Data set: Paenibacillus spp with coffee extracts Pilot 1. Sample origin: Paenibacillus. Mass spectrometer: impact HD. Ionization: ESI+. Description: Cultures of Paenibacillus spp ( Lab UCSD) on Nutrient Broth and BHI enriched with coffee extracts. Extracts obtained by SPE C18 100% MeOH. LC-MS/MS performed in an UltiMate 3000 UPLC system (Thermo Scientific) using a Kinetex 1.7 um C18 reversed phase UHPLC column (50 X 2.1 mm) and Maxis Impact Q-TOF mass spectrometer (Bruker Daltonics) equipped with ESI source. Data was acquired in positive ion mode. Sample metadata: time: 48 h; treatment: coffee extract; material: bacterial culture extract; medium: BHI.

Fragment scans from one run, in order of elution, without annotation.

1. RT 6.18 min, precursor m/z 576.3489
Peak: 576.345 / 7
Peak: 573.524 / 4
Peak: 573.348 / 6
Peak: 519.252 / 7
Peak: 461.285 / 6
Peak: 327.206 / 5
Peak: 326.195 / 16
Peak: 302.198 / 10
Peak: 301.198 / 100
Peak: 252.137 / 14
Peak: 251.132 / 40
Peak: 230.136 / 3
Peak: 229.134 / 7
Peak: 224.136 / 6
Peak: 223.135 / 56
Peak: 212.129 / 3
Peak: 211.124 / 38
Peak: 206.108 / 4
Peak: 195.066 / 4
Peak: 183.126 / 41
Peak: 178.109 / 17
Peak: 138.037 / 6
Peak: 116.038 / 7
Peak: 110.038 / 25
Peak: 104.959 / 5

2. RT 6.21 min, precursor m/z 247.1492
Peak: 165.086 / 9
Peak: 154.048 / 6
Peak: 149.061 / 6
Peak: 148.058 / 25
Peak: 125.058 / 12
Peak: 124.057 / 100
Peak: 120.047 / 5
Peak: 107.026 / 7
Peak: 98.024 / 6
Peak: 83.022 / 7

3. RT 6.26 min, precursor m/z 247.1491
Peak: 165.088 / 11
Peak: 154.044 / 5
Peak: 148.059 / 27
Peak: 125.060 / 11
Peak: 124.056 / 100
Peak: 120.051 / 12
Peak: 107.028 / 15

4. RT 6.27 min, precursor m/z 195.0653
Peak: 195.065 / 25
Peak: 154.046 / 5
Peak: 139.042 / 5
Peak: 138.037 / 100
Peak: 124.080 / 3
Peak: 123.012 / 15
Peak: 111.024 / 3
Peak: 110.038 / 21
Peak: 109.007 / 5
Peak: 98.025 / 7
Peak: 83.023 / 7
Peak: 81.005 / 3
Peak: 70.026 / 4
Peak: 69.005 / 2

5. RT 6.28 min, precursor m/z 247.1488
Peak: 154.047 / 6
Peak: 148.058 / 29
Peak: 125.059 / 17
Peak: 124.056 / 100
Peak: 120.049 / 13
Peak: 107.026 / 7
Peak: 83.019 / 5

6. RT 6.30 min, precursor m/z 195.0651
Peak: 195.065 / 31
Peak: 179.109 / 2
Peak: 154.044 / 4
Peak: 151.072 / 2
Peak: 139.039 / 4
Peak: 138.037 / 100
Peak: 123.011 / 19
Peak: 110.039 / 31
Peak: 109.007 / 4
Peak: 98.023 / 3
Peak: 83.023 / 6
Peak: 72.043 / 2
Peak: 70.026 / 5
Peak: 69.003 / 3

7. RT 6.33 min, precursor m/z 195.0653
Peak: 195.066 / 29
Peak: 154.044 / 5
Peak: 139.042 / 4
Peak: 138.037 / 100
Peak: 135.014 / 2
Peak: 124.081 / 4
Peak: 124.013 / 2
Peak: 123.012 / 16
Peak: 111.021 / 4
Peak: 110.038 / 26
Peak: 109.006 / 6
Peak: 98.026 / 5
Peak: 83.023 / 8
Peak: 69.006 / 3

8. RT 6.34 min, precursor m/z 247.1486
Peak: 165.088 / 8
Peak: 148.060 / 24
Peak: 125.060 / 7
Peak: 124.057 / 100
Peak: 120.049 / 10
Peak: 107.027 / 4

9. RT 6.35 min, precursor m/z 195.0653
Peak: 195.064 / 23
Peak: 154.047 / 2
Peak: 151.071 / 3
Peak: 138.037 / 100
Peak: 135.062 / 3
Peak: 123.013 / 12
Peak: 110.039 / 31
Peak: 109.009 / 4
Peak: 98.025 / 2
Peak: 83.022 / 4
Peak: 81.008 / 2
Peak: 72.043 / 2
Peak: 70.027 / 3
Peak: 69.004 / 3

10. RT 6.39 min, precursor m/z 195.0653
Peak: 195.064 / 26
Peak: 154.048 / 5
Peak: 139.039 / 5
Peak: 138.037 / 100
Peak: 124.080 / 2
Peak: 123.012 / 12
Peak: 110.039 / 17
Peak: 109.006 / 5
Peak: 98.025 / 2
Peak: 83.024 / 5
Peak: 70.026 / 3

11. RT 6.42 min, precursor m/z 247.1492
Peak: 165.087 / 8
Peak: 154.047 / 11
Peak: 149.058 / 5
Peak: 148.059 / 25
Peak: 125.059 / 9
Peak: 124.056 / 100
Peak: 120.049 / 9
Peak: 107.025 / 10
Peak: 103.020 / 5

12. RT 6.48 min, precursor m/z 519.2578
Peak: 519.258 / 100
Peak: 517.472 / 9
Peak: 517.362 / 4
Peak: 446.392 / 5
Peak: 444.378 / 11
Peak: 287.147 / 3
Peak: 186.969 / 4
Peak: 184.864 / 7
Peak: 128.923 / 5
Peak: 123.086 / 20
Peak: 104.960 / 5

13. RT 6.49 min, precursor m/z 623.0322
Peak: 623.031 / 65
Peak: 559.016 / 4
Peak: 558.014 / 31
Peak: 541.005 / 8
Peak: 540.004 / 100
Peak: 495.999 / 3
Peak: 478.989 / 5
Peak: 477.983 / 37
Peak: 475.990 / 24
Peak: 457.975 / 8
Peak: 455.983 / 23
Peak: 415.965 / 12
Peak: 413.967 / 14
Peak: 395.958 / 3
Peak: 393.962 / 26
Peak: 391.966 / 3
Peak: 373.953 / 5
Peak: 353.948 / 4
Peak: 352.938 / 4
Peak: 351.952 / 10
Peak: 349.952 / 4
Peak: 333.938 / 4
Peak: 331.940 / 15
Peak: 329.947 / 4
Peak: 311.936 / 3
Peak: 309.938 / 3
Peak: 291.924 / 3
Peak: 290.913 / 4
Peak: 289.929 / 8
Peak: 287.933 / 5
Peak: 274.918 / 3
Peak: 269.920 / 7
Peak: 267.926 / 3
Peak: 247.915 / 4
Peak: 125.961 / 4

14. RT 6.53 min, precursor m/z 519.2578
Peak: 519.256 / 100
Peak: 517.471 / 3
Peak: 517.351 / 5
Peak: 447.399 / 3
Peak: 446.387 / 5
Peak: 444.374 / 7
Peak: 380.346 / 3
Peak: 378.325 / 3
Peak: 186.972 / 3
Peak: 186.861 / 3
Peak: 184.865 / 4
Peak: 176.044 / 3
Peak: 123.086 / 13
Peak: 104.959 / 5

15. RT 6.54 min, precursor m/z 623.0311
Peak: 623.030 / 83
Peak: 559.020 / 4
Peak: 558.015 / 32
Peak: 541.005 / 13
Peak: 540.003 / 100
Peak: 494.001 / 4
Peak: 478.992 / 4
Peak: 477.983 / 44
Peak: 475.990 / 22
Peak: 457.977 / 6
Peak: 455.982 / 28
Peak: 415.965 / 16
Peak: 413.968 / 19
Peak: 393.964 / 32
Peak: 391.967 / 4
Peak: 373.957 / 5
Peak: 354.931 / 4
Peak: 353.946 / 6
Peak: 352.933 / 4
Peak: 351.950 / 11
Peak: 349.957 / 5
Peak: 333.938 / 5
Peak: 331.942 / 20
Peak: 329.947 / 6
Peak: 311.933 / 5
Peak: 309.940 / 5
Peak: 292.907 / 6
Peak: 291.927 / 5
Peak: 290.916 / 7
Peak: 289.932 / 9
Peak: 287.931 / 6
Peak: 274.915 / 5
Peak: 269.921 / 6
Peak: 248.963 / 4
Peak: 204.955 / 4
Peak: 125.961 / 4

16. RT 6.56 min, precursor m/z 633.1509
Peak: 633.149 / 78
Peak: 631.493 / 9
Peak: 631.460 / 6
Peak: 631.311 / 4
Peak: 630.423 / 4
Peak: 361.012 / 4
Peak: 358.052 / 6
Peak: 357.060 / 14
Peak: 356.063 / 8
Peak: 355.061 / 6
Peak: 330.234 / 19
Peak: 329.230 / 100
Peak: 301.043 / 9
Peak: 299.048 / 4
Peak: 286.990 / 4
Peak: 285.998 / 5
Peak: 284.992 / 12
Peak: 225.033 / 6
Peak: 223.045 / 7

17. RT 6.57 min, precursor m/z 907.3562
Peak: 907.356 / 100
Peak: 515.192 / 1

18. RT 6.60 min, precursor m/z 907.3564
Peak: 907.357 / 100
Peak: 515.194 / 1

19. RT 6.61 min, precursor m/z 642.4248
Peak: 642.423 / 100
Peak: 640.415 / 1
Peak: 639.416 / 1
Peak: 598.898 / 2
Peak: 598.401 / 4
Peak: 576.388 / 1
Peak: 375.170 / 1
Peak: 329.232 / 1
Peak: 228.969 / 1
Peak: 214.949 / 1
Peak: 172.955 / 1
Peak: 104.957 / 1

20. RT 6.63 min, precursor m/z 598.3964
Peak: 598.396 / 100
Peak: 554.873 / 1
Peak: 554.367 / 1
Peak: 520.259 / 2
Peak: 519.258 / 4
Peak: 329.232 / 1
Peak: 228.964 / 2
Peak: 214.949 / 1
Peak: 177.093 / 1
Peak: 166.063 / 1
Peak: 144.048 / 1
Peak: 133.057 / 1

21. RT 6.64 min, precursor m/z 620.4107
Peak: 620.411 / 100
Peak: 618.590 / 1
Peak: 618.485 / 1
Peak: 617.586 / 3
Peak: 617.508 / 2
Peak: 617.437 / 1
Peak: 616.581 / 1
Peak: 577.384 / 2
Peak: 576.884 / 3
Peak: 576.384 / 4
Peak: 559.018 / 1
Peak: 558.015 / 10
Peak: 541.006 / 4
Peak: 540.003 / 44
Peak: 478.978 / 2
Peak: 477.984 / 13
Peak: 475.992 / 7
Peak: 457.980 / 3
Peak: 455.980 / 6
Peak: 415.966 / 5
Peak: 413.970 / 2
Peak: 395.965 / 2
Peak: 393.962 / 7
Peak: 371.959 / 2
Peak: 352.932 / 1
Peak: 351.943 / 1
Peak: 331.940 / 3
Peak: 311.932 / 1
Peak: 289.928 / 2
Peak: 254.966 / 1
Peak: 228.963 / 1
Peak: 214.949 / 1
Peak: 186.975 / 1
Peak: 166.066 / 1
Peak: 128.921 / 1
Peak: 125.960 / 1

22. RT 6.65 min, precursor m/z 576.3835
Peak: 576.383 / 100
Peak: 574.511 / 1
Peak: 574.451 / 1
Peak: 574.378 / 1
Peak: 574.262 / 1
Peak: 573.532 / 1
Peak: 573.493 / 1
Peak: 573.415 / 1
Peak: 532.357 / 2
Peak: 520.262 / 1
Peak: 519.267 / 1
Peak: 500.437 / 1
Peak: 329.229 / 1
Peak: 326.199 / 1
Peak: 252.133 / 1
Peak: 251.132 / 4
Peak: 229.138 / 1
Peak: 228.962 / 1
Peak: 224.139 / 1
Peak: 223.137 / 3
Peak: 214.948 / 1
Peak: 212.126 / 1
Peak: 211.122 / 2
Peak: 188.078 / 1
Peak: 183.125 / 2
Peak: 133.058 / 1
Peak: 123.084 / 1
Peak: 116.038 / 1
Peak: 110.041 / 1
Peak: 104.960 / 1

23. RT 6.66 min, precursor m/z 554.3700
Peak: 554.369 / 100
Peak: 552.629 / 1
Peak: 552.274 / 1
Peak: 551.631 / 2
Peak: 393.376 / 1
Peak: 329.237 / 1
Peak: 326.197 / 1
Peak: 280.288 / 1
Peak: 263.120 / 1
Peak: 245.095 / 2
Peak: 244.120 / 1
Peak: 214.948 / 1
Peak: 200.932 / 1
Peak: 186.972 / 1
Peak: 177.088 / 1
Peak: 166.065 / 1
Peak: 133.057 / 1
Peak: 104.960 / 1

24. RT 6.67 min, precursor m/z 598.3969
Peak: 598.396 / 100
Peak: 555.874 / 1
Peak: 555.375 / 2
Peak: 554.874 / 4
Peak: 554.365 / 5
Peak: 532.864 / 1
Peak: 520.261 / 4
Peak: 519.260 / 11
Peak: 312.311 / 1
Peak: 228.965 / 6
Peak: 214.947 / 4
Peak: 186.972 / 2
Peak: 104.958 / 1

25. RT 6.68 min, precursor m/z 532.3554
Peak: 532.354 / 100
Peak: 525.285 / 1
Peak: 513.298 / 1
Peak: 496.302 / 1
Peak: 495.297 / 3
Peak: 461.410 / 1
Peak: 460.410 / 1
Peak: 459.392 / 1
Peak: 458.396 / 2
Peak: 363.161 / 1
Peak: 329.232 / 1
Peak: 252.862 / 1
Peak: 240.951 / 1
Peak: 229.135 / 2
Peak: 214.944 / 1
Peak: 186.971 / 1
Peak: 184.863 / 2
Peak: 176.041 / 2
Peak: 172.953 / 1
Peak: 155.054 / 1
Peak: 144.046 / 1
Peak: 128.924 / 1
Peak: 127.058 / 1
Peak: 123.086 / 2
Peak: 104.961 / 1

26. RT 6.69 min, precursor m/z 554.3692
Peak: 554.369 / 100
Peak: 552.641 / 2
Peak: 552.469 / 1
Peak: 552.287 / 1
Peak: 551.674 / 1
Peak: 551.628 / 6
Peak: 551.354 / 1
Peak: 550.622 / 1
Peak: 510.844 / 3
Peak: 510.339 / 3
Peak: 488.323 / 1
Peak: 439.381 / 1
Peak: 413.258 / 2
Peak: 393.374 / 1
Peak: 377.202 / 1
Peak: 334.177 / 1
Peak: 326.189 / 1
Peak: 294.298 / 1
Peak: 283.132 / 1
Peak: 254.963 / 1
Peak: 245.096 / 3
Peak: 244.111 / 1
Peak: 240.946 / 1
Peak: 229.140 / 2
Peak: 228.970 / 1
Peak: 214.944 / 3
Peak: 200.931 / 2
Peak: 200.117 / 1
Peak: 186.971 / 1
Peak: 184.865 / 1
Peak: 176.042 / 1
Peak: 172.955 / 2
Peak: 144.050 / 1
Peak: 104.958 / 1

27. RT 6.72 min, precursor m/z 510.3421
Peak: 510.340 / 100
Peak: 508.331 / 3
Peak: 507.327 / 2
Peak: 400.172 / 3
Peak: 284.248 / 2
Peak: 283.250 / 3
Peak: 256.246 / 4
Peak: 240.947 / 2
Peak: 228.964 / 2
Peak: 214.944 / 2
Peak: 184.864 / 3
Peak: 172.952 / 2
Peak: 128.923 / 2
Peak: 104.959 / 6

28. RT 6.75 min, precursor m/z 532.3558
Peak: 532.354 / 100
Peak: 529.419 / 2
Peak: 529.386 / 2
Peak: 529.271 / 2
Peak: 496.302 / 4
Peak: 495.296 / 15
Peak: 461.420 / 2
Peak: 460.401 / 2
Peak: 458.399 / 6
Peak: 392.344 / 4
Peak: 363.152 / 3
Peak: 266.874 / 2
Peak: 262.847 / 2
Peak: 254.968 / 2
Peak: 230.140 / 2
Peak: 229.136 / 8
Peak: 186.975 / 4
Peak: 184.865 / 6
Peak: 176.038 / 3
Peak: 155.056 / 2
Peak: 127.056 / 2
Peak: 123.086 / 8
Peak: 104.959 / 3

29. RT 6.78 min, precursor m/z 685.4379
Peak: 685.438 / 100
Peak: 683.445 / 1
Peak: 615.566 / 1
Peak: 545.458 / 1
Peak: 523.468 / 1
Peak: 520.258 / 1
Peak: 519.257 / 2
Peak: 254.131 / 1
Peak: 230.098 / 1
Peak: 214.949 / 1
Peak: 163.981 / 1
Peak: 120.935 / 1

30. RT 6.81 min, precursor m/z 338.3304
Peak: 191.156 / 5
Peak: 186.970 / 7
Peak: 175.007 / 7
Peak: 163.122 / 9
Peak: 135.086 / 18
Peak: 125.066 / 7
Peak: 109.067 / 7
Peak: 104.959 / 100
Peak: 100.042 / 13
Peak: 97.066 / 12
Peak: 97.031 / 15
Peak: 95.051 / 5
Peak: 93.033 / 7
Peak: 90.939 / 11
Peak: 83.048 / 13
Peak: 69.031 / 10
